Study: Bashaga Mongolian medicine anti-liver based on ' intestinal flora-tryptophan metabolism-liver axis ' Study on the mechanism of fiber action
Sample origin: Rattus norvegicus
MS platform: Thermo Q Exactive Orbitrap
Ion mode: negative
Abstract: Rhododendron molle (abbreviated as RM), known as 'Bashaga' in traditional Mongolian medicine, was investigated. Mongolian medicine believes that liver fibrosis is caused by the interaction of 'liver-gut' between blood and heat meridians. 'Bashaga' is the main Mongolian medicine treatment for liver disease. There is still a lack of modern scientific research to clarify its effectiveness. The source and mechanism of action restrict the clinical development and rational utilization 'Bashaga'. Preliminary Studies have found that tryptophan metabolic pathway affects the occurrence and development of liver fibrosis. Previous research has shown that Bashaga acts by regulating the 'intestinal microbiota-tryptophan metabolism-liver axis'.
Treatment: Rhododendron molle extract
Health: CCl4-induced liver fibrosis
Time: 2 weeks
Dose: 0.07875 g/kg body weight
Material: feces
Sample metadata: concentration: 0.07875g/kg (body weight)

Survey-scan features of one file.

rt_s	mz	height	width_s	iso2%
590	326.270	7.1e4	15	-
590	477.358	6.7e4	9	-
590	341.142	5.2e4	26	-
590	417.210	5.0e4	15	-
590	189.850	4.7e4	58	-
590	374.132	4.5e4	38	-
590	472.351	4.4e4	11	-
590	629.440	3.2e4	30	-
590	345.894	3.0e4	32	-
590	493.262	3.0e4	21	-
592	413.306	4.7e5	6	-
592	655.338	2.7e5	6	-
592	466.330	1.1e5	6	-
592	548.352	9.6e4	9	-
592	328.904	7.9e4	66	-
592	115.915	7.5e4	21	-
592	589.302	7.2e4	6	-
592	369.210	6.3e4	13	-
592	405.065	6.1e4	19	-
592	511.306	4.8e4	11	-
592	191.107	4.6e4	60	-
592	509.384	4.6e4	32	-
592	523.364	4.2e4	15	-
592	225.149	4.1e4	13	-
592	323.106	3.9e4	17	-
592	433.060	3.5e4	15	-
592	362.875	3.0e4	41	-
594	118.926	2.7e5	9	-
594	283.228	2.2e5	11	-
594	498.344	1.8e5	13	-
594	192.928	1.6e5	71	-
594	471.325	1.4e5	11	-
594	234.819	8.8e4	28	-
594	535.273	8.4e4	11	-
594	396.891	6.6e4	66	-
594	481.354	6.4e4	24	-
594	462.330	4.3e4	19	-
594	485.294	3.8e4	21	-
594	425.283	3.6e4	15	-
594	413.881	3.5e4	17	-
594	236.817	3.4e4	19	-
594	563.431	3.3e4	11	-
594	172.957	3.2e4	62	-
594	605.478	3.2e4	30	-
594	532.925	3.2e4	43	-
594	268.779	3.1e4	15	-
597	209.918	9.4e4	53	-
597	148.918	6.0e4	30	-
597	435.312	5.6e4	19	-
597	489.231	4.3e4	13	-
597	523.348	3.7e4	11	-
597	146.926	3.6e4	11	-
597	724.909	3.4e4	15	-
597	102.932	3.1e4	56	-
599	433.332	4.0e5	9	-
599	313.275	1.4e5	9	-
599	447.348	1.1e5	13	-
599	411.185	5.0e4	19	-
599	551.305	3.2e4	21	-
601	473.288	5.2e5	8	-
601	490.279	4.4e5	6	-
601	312.254	4.2e5	13	-
601	495.270	1.4e5	13	-
601	900.598	9.4e4	8	-
601	593.369	6.3e4	8	-
601	194.924	6.0e4	49	-
603	441.231	3.6e5	17	-
603	594.377	1.9e5	13	-
603	365.231	9.1e4	6	-
603	127.014	2.9e4	11	-
605	453.195	4.6e5	6	-
605	455.317	3.0e5	8	-
605	372.258	1.3e5	6	-
605	146.922	1.1e5	23	-
605	321.243	5.6e4	13	-
605	539.301	3.5e4	13	-
605	361.205	2.8e4	19	-
607	701.431	2.0e5	6	-
607	564.339	1.2e5	8	-
607	274.885	7.5e4	47	-
607	116.932	7.5e4	13	-
607	415.285	5.9e4	15	-
607	382.296	5.9e4	8	-
607	195.138	4.8e4	13	-
607	100.925	3.3e4	13	-
607	146.926	3.2e4	8	-
609	497.327	1.0e5	13	-
609	115.915	8.4e4	19	-
609	342.873	7.7e4	19	-
609	487.273	5.4e4	13	-
609	299.918	3.6e4	26	-
612	118.926	3.8e5	15	-
612	607.458	3.1e5	11	-
612	406.145	1.7e5	8	-
612	211.914	4.5e4	34	-
614	444.312	3.3e5	15	-
614	453.395	3.1e5	55	-
614	462.120	2.7e5	8	-
614	396.116	1.9e5	8	-
614	375.148	1.7e5	8	-
614	621.437	1.2e5	13	-
614	393.137	8.8e4	11	-
614	316.779	8.3e4	32	-
614	629.439	5.1e4	17	-
614	347.259	4.6e4	13	-
614	294.183	3.7e4	13	-
616	472.339	4.6e5	9	-
616	339.215	4.1e5	9	-
616	455.349	3.8e5	9	-
616	371.153	2.8e5	9	-
616	356.205	2.5e5	9	-
616	445.319	2.0e5	9	-
616	460.339	1.8e5	9	-
616	609.473	1.6e5	9	-
616	966.576	1.3e5	21	32
616	459.348	1.1e5	11	-
616	426.172	1.1e5	6	-
616	537.320	8.9e4	15	-
616	447.348	8.8e4	9	-
616	339.127	8.0e4	17	-
616	535.310	7.6e4	21	-
616	467.312	5.8e4	21	-
616	509.329	5.2e4	34	-
616	260.916	4.6e4	58	-
616	268.779	4.1e4	28	-
618	410.273	3.3e5	6	-
618	340.285	2.7e5	11	-
618	457.332	1.6e5	8	-
618	473.291	1.6e5	9	-
618	421.218	1.3e5	6	-
618	370.221	1.2e5	11	-
618	340.171	9.4e4	8	-
618	218.852	7.6e4	36	-
618	440.211	6.4e4	13	-
618	521.383	5.4e4	28	-
618	550.282	4.6e4	51	-
620	257.856	6.9e4	26	-
620	541.317	5.0e4	11	-
620	323.909	3.6e4	32	-
620	208.824	3.4e4	23	-
622	326.270	2.9e5	6	-
622	325.217	1.9e5	6	-
622	461.364	1.6e5	9	-
622	463.286	1.5e5	13	-
622	540.216	1.3e5	13	-
622	454.398	9.8e4	51	-
622	174.886	8.6e4	32	-
622	359.863	8.2e4	30	-
622	415.321	5.8e4	13	-
622	587.431	4.8e4	43	-
624	509.288	4.0e5	9	-
624	412.104	2.5e5	9	-
624	217.853	2.4e5	45	-
624	325.132	2.0e5	13	-
624	473.363	1.9e5	11	-
624	346.101	1.5e5	9	-
624	356.130	1.4e5	15	-
624	495.039	1.3e5	6	-
624	474.367	1.0e5	9	-
624	254.852	9.4e4	9	-
624	365.141	9.1e4	9	-
624	573.289	8.0e4	11	-
624	160.934	7.9e4	15	-
624	411.221	7.6e4	19	-
624	129.012	7.2e4	24	-
624	519.073	6.0e4	9	-
624	328.052	4.9e4	19	-
624	539.338	4.7e4	21	-
626	338.270	2.0e5	19	-
626	424.216	1.2e5	6	-
626	349.222	5.4e4	30	-
626	353.164	4.9e4	15	-
626	517.075	4.8e4	13	-
626	306.919	4.1e4	45	-
626	265.056	3.8e4	38	-
629	118.926	4.9e5	17	-
629	327.290	2.0e5	19	-
629	431.317	1.6e5	15	-
629	383.353	1.3e5	157	-
629	115.915	1.3e5	28	-
629	257.846	1.2e5	40	-
629	185.968	7.0e4	24	-
629	212.910	6.5e4	15	-
629	199.911	6.1e4	32	-
629	476.346	5.9e4	6	-
629	216.944	4.4e4	30	-
631	256.846	4.3e5	51	-
631	378.301	3.5e5	8	-
631	184.915	1.9e5	77	-
631	439.247	1.8e5	28	-
631	193.086	8.2e4	30	-
631	338.761	8.2e4	34	-
631	366.301	7.6e4	11	-
631	477.304	6.8e4	13	-
631	238.931	5.6e4	11	-
631	481.258	4.8e4	28	-
631	788.973	4.8e4	36	-
631	561.281	4.4e4	26	-
631	378.754	4.3e4	34	-
631	452.923	4.1e4	34	-
